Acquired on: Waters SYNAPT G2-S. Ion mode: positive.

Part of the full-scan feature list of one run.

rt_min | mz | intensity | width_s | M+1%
12.32 | 836.741 | 2.1e2 | 28 | -
12.32 | 181.117 | 1.6e2 | 36 | -
12.38 | 845.686 | 6.3e2 | 12 | -
12.38 | 414.268 | 4.0e2 | 48 | -
12.38 | 382.111 | 3.2e2 | 41 | -
12.38 | 639.261 | 2.7e2 | 39 | -
12.38 | 595.231 | 2.7e2 | 28 | -
12.46 | 139.098 | 6.5e2 | 115 | -
12.46 | 331.209 | 5.6e2 | 148 | -
12.46 | 335.124 | 5.5e2 | 68 | -
12.46 | 172.113 | 3.8e2 | 60 | -
12.46 | 283.224 | 3.1e2 | 49 | -
12.46 | 444.244 | 3.0e2 | 36 | -
12.46 | 286.951 | 2.8e2 | 95 | -
12.46 | 177.139 | 2.5e2 | 120 | -
12.46 | 156.081 | 2.2e2 | 36 | -
12.46 | 259.080 | 2.1e2 | 51 | -
12.46 | 406.177 | 2.1e2 | 39 | -
12.51 | 138.103 | 1.7e3 | 167 | -
12.51 | 123.092 | 1.6e3 | 235 | -
12.51 | 377.120 | 1.2e3 | 207 | -
12.51 | 151.123 | 4.4e2 | 220 | -
12.51 | 292.072 | 4.2e2 | 88 | -
12.51 | 353.209 | 3.7e2 | 111 | -
12.51 | 366.239 | 2.9e2 | 39 | -
12.51 | 787.583 | 2.8e2 | 52 | -
12.51 | 616.810 | 2.4e2 | 56 | -
12.51 | 182.192 | 2.3e2 | 33 | -
12.59 | 761.571 | 5.1e2 | 33 | -
12.59 | 258.280 | 4.2e2 | 20 | -
12.59 | 193.133 | 3.6e2 | 84 | -
12.59 | 817.667 | 3.5e2 | 41 | -
12.59 | 168.113 | 3.5e2 | 20 | -
12.59 | 152.107 | 3.1e2 | 123 | -
12.59 | 831.677 | 3.0e2 | 75 | -
12.59 | 290.847 | 2.9e2 | 84 | -
12.59 | 162.113 | 2.8e2 | 84 | -
12.59 | 327.381 | 2.4e2 | 24 | -
12.59 | 183.094 | 2.1e2 | 31 | -
12.59 | 145.106 | 1.9e2 | 44 | -
12.65 | 280.096 | 4.3e2 | 43 | -
12.65 | 449.196 | 3.9e2 | 28 | -
12.65 | 303.108 | 3.8e2 | 39 | -
12.65 | 549.194 | 3.6e2 | 91 | -
12.65 | 150.977 | 3.4e2 | 231 | -
12.65 | 420.883 | 3.2e2 | 24 | -
12.65 | 177.102 | 2.9e2 | 36 | -
12.65 | 329.230 | 2.4e2 | 28 | -
12.65 | 400.217 | 2.4e2 | 44 | -
12.65 | 421.232 | 2.2e2 | 48 | -
12.65 | 204.149 | 2.0e2 | 84 | -
12.73 | 467.206 | 5.1e2 | 28 | -
12.73 | 103.076 | 4.2e2 | 111 | -
12.73 | 245.115 | 3.5e2 | 111 | -
12.73 | 122.072 | 3.5e2 | 39 | -
12.73 | 356.193 | 3.4e2 | 67 | -
12.73 | 415.151 | 3.2e2 | 20 | -
12.73 | 285.129 | 3.1e2 | 64 | -
12.73 | 255.978 | 2.9e2 | 35 | -
12.79 | 150.103 | 9.2e2 | 219 | -
12.79 | 483.177 | 8.8e2 | 20 | -
12.79 | 144.081 | 7.0e2 | 64 | -
12.79 | 354.286 | 6.7e2 | 35 | -
12.79 | 682.803 | 5.7e2 | 36 | -
12.79 | 136.087 | 5.1e2 | 67 | -
12.79 | 202.134 | 3.9e2 | 80 | -
12.79 | 178.160 | 3.8e2 | 23 | -
12.79 | 302.924 | 2.5e2 | 43 | -
12.79 | 445.169 | 2.3e2 | 20 | -
12.79 | 377.180 | 2.0e2 | 39 | -
12.79 | 334.097 | 2.0e2 | 111 | -
12.84 | 337.107 | 5.3e2 | 51 | -
12.84 | 285.202 | 3.8e2 | 56 | -
12.84 | 277.104 | 3.1e2 | 36 | -
12.84 | 126.078 | 2.4e2 | 56 | -
12.92 | 354.284 | 5.5e2 | 179 | -
12.92 | 350.254 | 2.6e2 | 24 | -
12.92 | 140.084 | 2.2e2 | 36 | -
12.98 | 125.108 | 2.0e3 | 231 | -
12.98 | 301.161 | 7.1e2 | 41 | -
12.98 | 175.133 | 5.5e2 | 20 | -
12.98 | 230.147 | 4.6e2 | 16 | -
12.98 | 430.243 | 3.8e2 | 40 | -
12.98 | 173.109 | 2.7e2 | 24 | -
12.98 | 166.952 | 2.5e2 | 44 | -
12.98 | 305.100 | 2.2e2 | 24 | -
12.98 | 167.092 | 2.1e2 | 31 | -
13.06 | 109.077 | 7.6e2 | 239 | -
13.06 | 230.249 | 5.1e2 | 20 | -
13.06 | 343.171 | 3.9e2 | 67 | -
13.06 | 259.114 | 3.0e2 | 84 | -
13.06 | 163.124 | 3.0e2 | 44 | -
13.06 | 275.890 | 2.7e2 | 77 | -
13.06 | 121.076 | 2.5e2 | 69 | -
13.11 | 111.092 | 1.3e3 | 223 | -
13.11 | 215.089 | 5.3e2 | 59 | -
13.11 | 179.129 | 3.7e2 | 128 | -
13.11 | 155.154 | 3.6e2 | 24 | -
13.11 | 188.118 | 3.1e2 | 128 | -
13.11 | 337.235 | 2.9e2 | 40 | -
13.11 | 159.092 | 2.8e2 | 48 | -
13.11 | 376.259 | 2.6e2 | 20 | -
13.19 | 375.214 | 2.3e3 | 235 | -
13.19 | 107.061 | 1.2e3 | 20 | -
13.19 | 257.136 | 1.1e3 | 227 | -
13.19 | 421.147 | 9.7e2 | 91 | -
13.19 | 110.072 | 9.0e2 | 200 | -
13.19 | 315.177 | 7.7e2 | 195 | -
13.19 | 123.941 | 5.8e2 | 31 | -
13.19 | 846.707 | 5.1e2 | 12 | -
13.19 | 153.114 | 4.9e2 | 23 | -
13.19 | 352.101 | 4.3e2 | 20 | -
13.19 | 305.158 | 4.1e2 | 28 | -
13.19 | 167.118 | 4.0e2 | 63 | -
13.19 | 130.160 | 3.5e2 | 40 | -
13.19 | 327.903 | 3.2e2 | 28 | -
13.19 | 358.833 | 3.1e2 | 28 | -
13.19 | 441.297 | 2.6e2 | 31 | -
13.25 | 326.886 | 2.2e3 | 20 | -
13.25 | 430.913 | 2.2e3 | 17 | -
13.25 | 802.796 | 2.1e3 | 17 | -
13.25 | 146.981 | 2.1e3 | 33 | -
13.25 | 582.862 | 2.0e3 | 17 | -
13.25 | 766.758 | 1.6e3 | 17 | -
13.25 | 310.912 | 1.5e3 | 17 | -
13.25 | 494.807 | 1.2e3 | 12 | -
13.25 | 162.103 | 1.1e3 | 143 | -
13.25 | 342.860 | 1.1e3 | 20 | -
13.25 | 264.844 | 1.1e3 | 20 | -
13.25 | 164.128 | 9.1e2 | 15 | -
13.25 | 631.111 | 7.4e2 | 12 | -
13.25 | 831.685 | 6.4e2 | 12 | -
13.25 | 276.871 | 6.2e2 | 56 | -
13.25 | 756.733 | 5.3e2 | 20 | -
13.25 | 495.823 | 5.2e2 | 15 | -
13.25 | 157.083 | 3.9e2 | 35 | -
13.25 | 249.048 | 3.7e2 | 43 | -
13.25 | 107.967 | 3.1e2 | 15 | -
13.25 | 164.081 | 2.7e2 | 23 | -
13.31 | 682.795 | 2.3e3 | 17 | -
13.31 | 718.836 | 2.2e3 | 17 | -
13.31 | 194.118 | 2.1e3 | 15 | -
13.31 | 650.848 | 2.0e3 | 17 | -
13.31 | 213.112 | 1.9e3 | 36 | -
13.31 | 514.872 | 1.9e3 | 12 | -
13.31 | 232.896 | 1.6e3 | 17 | -
13.31 | 786.821 | 1.4e3 | 12 | -
13.31 | 112.896 | 1.4e3 | 76 | -
13.31 | 566.888 | 1.1e3 | 12 | -
13.31 | 206.886 | 1.0e3 | 25 | -
13.31 | 124.923 | 1.0e3 | 17 | -
13.31 | 452.832 | 9.4e2 | 20 | -
13.31 | 163.098 | 8.4e2 | 112 | -
13.31 | 396.873 | 7.5e2 | 17 | -
13.31 | 782.734 | 7.3e2 | 12 | -
13.31 | 498.901 | 6.7e2 | 28 | -
13.31 | 454.828 | 6.0e2 | 25 | -
13.31 | 216.924 | 5.5e2 | 17 | -
13.31 | 134.072 | 5.4e2 | 28 | -
13.31 | 291.864 | 4.6e2 | 72 | -
13.31 | 175.098 | 4.3e2 | 28 | -
13.31 | 702.861 | 3.9e2 | 28 | -
13.39 | 166.098 | 1.5e3 | 25 | -
13.39 | 216.127 | 9.7e2 | 17 | -
13.45 | 101.965 | 1.7e3 | 12 | -
13.45 | 100.511 | 1.7e3 | 12 | -
13.45 | 110.009 | 1.6e3 | 20 | -
13.45 | 133.064 | 1.4e3 | 25 | -
13.45 | 214.896 | 8.1e2 | 23 | -
13.45 | 256.893 | 6.8e2 | 20 | -
13.53 | 213.889 | 1.8e3 | 13 | -
13.53 | 197.917 | 1.8e3 | 13 | -
13.53 | 230.867 | 4.3e2 | 24 | -
13.66 | 192.922 | 9.0e2 | 39 | -
13.66 | 138.961 | 8.7e2 | 28 | -
13.66 | 259.861 | 2.6e2 | 24 | -
13.72 | 201.887 | 1.8e3 | 36 | -
13.72 | 247.891 | 1.7e3 | 36 | -
13.72 | 124.957 | 1.5e3 | 39 | -
13.72 | 307.860 | 1.5e3 | 47 | 30
13.72 | 145.930 | 1.4e3 | 39 | -
13.72 | 135.993 | 1.4e3 | 43 | -
13.72 | 279.864 | 1.3e3 | 39 | 23
13.72 | 116.975 | 1.2e3 | 36 | -
13.72 | 111.969 | 1.2e3 | 28 | -
13.72 | 258.886 | 9.7e2 | 33 | -
13.72 | 217.860 | 9.2e2 | 31 | -
13.72 | 219.898 | 7.9e2 | 39 | -
13.72 | 100.932 | 7.6e2 | 28 | -
13.72 | 149.956 | 7.5e2 | 28 | -
13.72 | 201.958 | 6.3e2 | 36 | -
13.72 | 260.861 | 5.8e2 | 44 | -
13.72 | 193.930 | 5.1e2 | 39 | -
13.72 | 408.787 | 4.2e2 | 35 | -
13.72 | 177.923 | 3.6e2 | 28 | -
13.72 | 390.821 | 3.3e2 | 23 | -
13.72 | 114.935 | 3.2e2 | 20 | -
13.72 | 323.831 | 2.9e2 | 36 | -
13.72 | 311.836 | 2.3e2 | 31 | -
13.78 | 131.951 | 2.3e3 | 39 | -
